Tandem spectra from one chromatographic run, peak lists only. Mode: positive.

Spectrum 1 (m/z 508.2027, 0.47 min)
103.0531:4 120.0799:100 121.0831:10 131.0484:4 149.0597:6 163.0590:2 166.0857:88 167.0883:11

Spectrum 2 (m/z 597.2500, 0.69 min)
148.1102:63 175.1231:100 176.1068:14 176.1255:24 219.1113:14 237.1237:59 254.0989:35 255.1349:33 279.0381:18 365.1071:67

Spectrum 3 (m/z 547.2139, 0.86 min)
144.0799:4 146.0592:14 159.0903:4 188.0702:100 189.0730:13 205.0963:21 206.1005:3 365.1049:13

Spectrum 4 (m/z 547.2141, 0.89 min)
144.0795:3 146.0590:13 159.0921:4 188.0705:100 189.0742:12 205.0967:22 206.0991:2 365.1062:25 366.1081:4

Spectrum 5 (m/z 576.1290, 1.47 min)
192.0329:23 210.0435:37 228.0540:37 236.0231:48 254.0340:100 272.0440:30 327.1016:33 345.1124:26 397.0710:45 415.0805:98

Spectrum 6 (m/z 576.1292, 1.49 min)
192.0333:26 210.0433:33 228.0541:20 236.0220:59 254.0331:100 272.0439:31 327.1018:24 345.1118:22 397.0706:38 415.0812:82

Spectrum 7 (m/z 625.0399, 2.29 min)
393.9707:3 455.9866:2 475.9929:3 477.9904:4 540.0067:11 558.0174:4 622.0293:100 623.0325:18

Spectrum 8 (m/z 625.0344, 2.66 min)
393.9698:2 455.9880:2 475.9931:2 477.9887:5 540.0060:12 558.0164:4 622.0287:100 623.0314:18

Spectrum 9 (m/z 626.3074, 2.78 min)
384.2716:15 385.2784:5 477.9914:4 478.9984:3 512.3317:6 541.0086:11 559.0209:5 622.0308:6 623.0317:100 624.0335:23

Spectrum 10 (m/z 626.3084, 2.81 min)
384.2721:4 476.9962:4 478.9915:5 540.0062:3 541.0073:11 542.0102:3 559.0228:5 622.0292:6 623.0312:100 624.0354:26

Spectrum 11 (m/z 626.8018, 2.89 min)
175.1186:9 241.0869:5 368.2351:5 385.2559:29 386.2622:10 513.3149:8 542.0045:9 623.0335:37 624.0331:100 625.0364:8

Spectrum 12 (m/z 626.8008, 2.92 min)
175.1166:7 241.0852:8 385.2577:17 476.9918:6 478.9974:9 542.0087:9 622.0286:7 623.0334:39 624.0341:100 625.0367:16

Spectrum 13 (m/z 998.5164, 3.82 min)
226.1181:21 355.1581:55 454.2322:53 525.2704:38 624.3365:51 737.4196:41 828.4067:52 829.4145:40 981.4863:25 998.5158:100

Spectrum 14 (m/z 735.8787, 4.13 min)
86.0962:15 129.1016:15 157.1328:58 185.1296:21 284.1252:26 405.7061:39 406.2059:23 527.2919:100 528.2932:31 642.3185:20

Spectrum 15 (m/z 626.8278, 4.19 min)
216.1249:10 269.1492:9 279.1335:8 326.1690:6 351.2025:6 541.0062:11 542.0098:7 623.0306:57 624.0344:100 625.0353:11

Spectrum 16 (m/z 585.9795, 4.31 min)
120.0801:100 129.1017:23 141.1010:14 169.0973:28 199.1064:25 217.1335:35 219.1479:71 227.1019:42 247.1451:39 326.1730:20

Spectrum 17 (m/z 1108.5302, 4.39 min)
183.1488:24 211.1436:22 212.1017:55 415.2332:100 416.2385:32 527.2465:15 950.9556:41 951.4584:34 951.9604:22 1108.5302:57

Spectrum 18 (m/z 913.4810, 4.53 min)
219.1335:35 284.1242:100 348.1786:26 397.2089:55 496.2800:35 625.3182:40 633.8195:26 843.4449:95 844.4482:45 913.4788:32

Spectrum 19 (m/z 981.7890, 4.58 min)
183.1478:41 188.0709:20 205.0978:17 211.1455:37 212.1039:19 300.1915:50 301.1970:11 415.2348:100 416.2385:14 718.3371:11

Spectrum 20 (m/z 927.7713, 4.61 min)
183.1501:60 188.0703:57 205.0964:34 211.1445:46 212.1035:33 318.1798:16 415.2350:100 416.2375:25 718.3420:21 826.3638:17

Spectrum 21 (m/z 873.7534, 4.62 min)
183.1491:52 188.0703:87 205.0969:51 211.1438:43 212.1037:24 415.2350:100 416.2376:26 605.2554:30 718.3399:59 719.3420:23

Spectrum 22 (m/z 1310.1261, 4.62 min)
211.1449:15 415.2349:66 416.2373:11 605.2560:28 606.2590:8 690.3476:15 700.3284:9 718.3392:43 719.3424:16 1310.1241:100

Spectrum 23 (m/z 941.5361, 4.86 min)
136.0748:69 181.0968:44 197.1282:20 211.1435:20 275.1025:20 292.1291:100 421.1731:74 441.3077:30 730.3799:20 941.5349:85

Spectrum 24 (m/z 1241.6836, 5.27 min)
441.3096:88 649.3238:67 730.9537:83 734.3739:68 864.4505:81 864.9499:76 921.4964:61 1131.0712:63 1131.5764:82 1151.6957:100

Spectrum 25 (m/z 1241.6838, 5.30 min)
441.3080:99 649.3265:73 730.9520:84 731.4537:63 807.9073:68 864.4495:67 920.9939:63 1131.5735:69 1151.6934:100 1152.6949:68

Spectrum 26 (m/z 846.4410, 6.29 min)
119.0846:84 120.0882:7 129.0538:5 135.0793:37 147.0638:6 281.1380:22 415.2127:60 416.2156:19 437.1934:100 438.2002:11

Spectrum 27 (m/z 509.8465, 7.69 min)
89.0589:40 133.0846:100 155.0980:25 177.1113:87 333.1872:25 334.1939:26 377.2130:36

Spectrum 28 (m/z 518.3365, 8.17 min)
251.0429:40 307.1085:100 308.1136:21 363.1725:91 419.2314:25

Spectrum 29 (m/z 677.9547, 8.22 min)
89.0588:49 117.0899:27 133.0843:54 134.0879:25 144.0760:27 177.1095:49 184.0730:100

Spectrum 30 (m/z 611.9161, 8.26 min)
89.0582:98 133.0857:100 144.0742:40 166.0871:42 177.1116:93 221.1404:49 377.2138:40

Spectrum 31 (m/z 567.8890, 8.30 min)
89.0608:30 133.0838:91 144.0746:67 166.0910:26 177.1124:31 281.2945:31 282.2799:100 310.3112:91 333.1913:28

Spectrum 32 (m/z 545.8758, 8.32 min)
89.0597:100 177.1106:80

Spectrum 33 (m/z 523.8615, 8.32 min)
89.0597:59 133.0833:100 177.1124:39

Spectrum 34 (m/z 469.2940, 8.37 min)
343.2252:50 344.2282:19 469.2946:100

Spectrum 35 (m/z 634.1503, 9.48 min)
223.0660:7 299.0594:8 301.0638:11 356.0727:10 357.0691:14 358.0653:16 634.1511:100

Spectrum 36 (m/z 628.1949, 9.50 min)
223.0634:51 225.0429:36 281.0528:17 285.0096:53 299.0613:63 300.0599:21 355.0696:100 356.0703:31 357.0657:17 359.0300:31

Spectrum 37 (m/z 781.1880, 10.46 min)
184.0732:30 223.0604:7 299.0643:11 300.0633:7 301.0594:8 355.0680:18 356.0692:13 357.0692:14 361.0263:8 781.1846:100

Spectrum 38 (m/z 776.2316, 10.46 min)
184.0732:49 223.0642:39 225.0417:20 285.0097:28 299.0627:49 355.0705:100 356.0706:40 359.0290:49 371.0978:43 429.0867:22

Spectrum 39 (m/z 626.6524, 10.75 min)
332.9483:5 393.9730:5 394.9742:5 478.9925:5 541.0109:13 542.0107:8 559.0231:5 623.0298:100 624.0333:57 625.0364:10

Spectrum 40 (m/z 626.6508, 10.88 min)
365.1062:15 393.9795:5 476.9989:9 541.0093:12 542.0087:9 559.0315:6 622.0292:10 623.0312:100 624.0342:62 625.0383:10

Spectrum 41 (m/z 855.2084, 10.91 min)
299.0608:23 355.0717:28 356.0708:27 357.0685:29 359.0272:12 361.0237:12 371.0996:14 373.1052:12 431.0837:11 855.2042:100

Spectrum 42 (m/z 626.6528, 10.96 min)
365.1124:5 541.0038:20 542.0109:8 623.0321:100 624.0377:79 625.0347:8

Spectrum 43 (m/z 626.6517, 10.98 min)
190.9008:7 269.9352:5 365.1062:8 541.0097:22 542.0133:12 559.0413:5 622.0324:9 623.0312:100 624.0344:59 625.0422:9

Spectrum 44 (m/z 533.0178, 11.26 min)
190.8993:5 282.2812:6 318.7928:6 365.1058:100 366.1083:21 531.4829:11

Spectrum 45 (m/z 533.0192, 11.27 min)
282.2822:7 336.8034:7 365.1065:100 366.1072:12 426.8009:6 531.4856:10

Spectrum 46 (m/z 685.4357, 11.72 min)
216.0030:5 685.4348:100

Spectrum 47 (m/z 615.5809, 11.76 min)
173.9885:7 216.0012:10 237.9863:8 365.1053:16 615.5820:100

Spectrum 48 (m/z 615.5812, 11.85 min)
365.1047:4 615.5805:100

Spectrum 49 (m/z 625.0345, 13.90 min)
393.9703:2 455.9873:2 475.9940:3 477.9883:4 540.0057:11 558.0160:4 622.0288:100 623.0313:18

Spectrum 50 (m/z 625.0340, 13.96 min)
393.9711:2 455.9856:2 475.9945:3 477.9886:4 540.0068:11 558.0164:4 622.0291:100 623.0316:18

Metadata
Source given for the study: food metagenome
MS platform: maXis
Study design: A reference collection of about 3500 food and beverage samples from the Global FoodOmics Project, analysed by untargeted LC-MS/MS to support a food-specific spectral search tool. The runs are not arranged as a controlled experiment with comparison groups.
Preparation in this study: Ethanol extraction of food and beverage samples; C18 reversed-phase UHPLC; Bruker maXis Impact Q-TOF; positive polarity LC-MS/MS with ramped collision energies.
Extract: ethanol
Method: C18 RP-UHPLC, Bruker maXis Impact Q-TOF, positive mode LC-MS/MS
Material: food and beverage
Project: Global Foodomics dataset 3500
Tags: food
Repository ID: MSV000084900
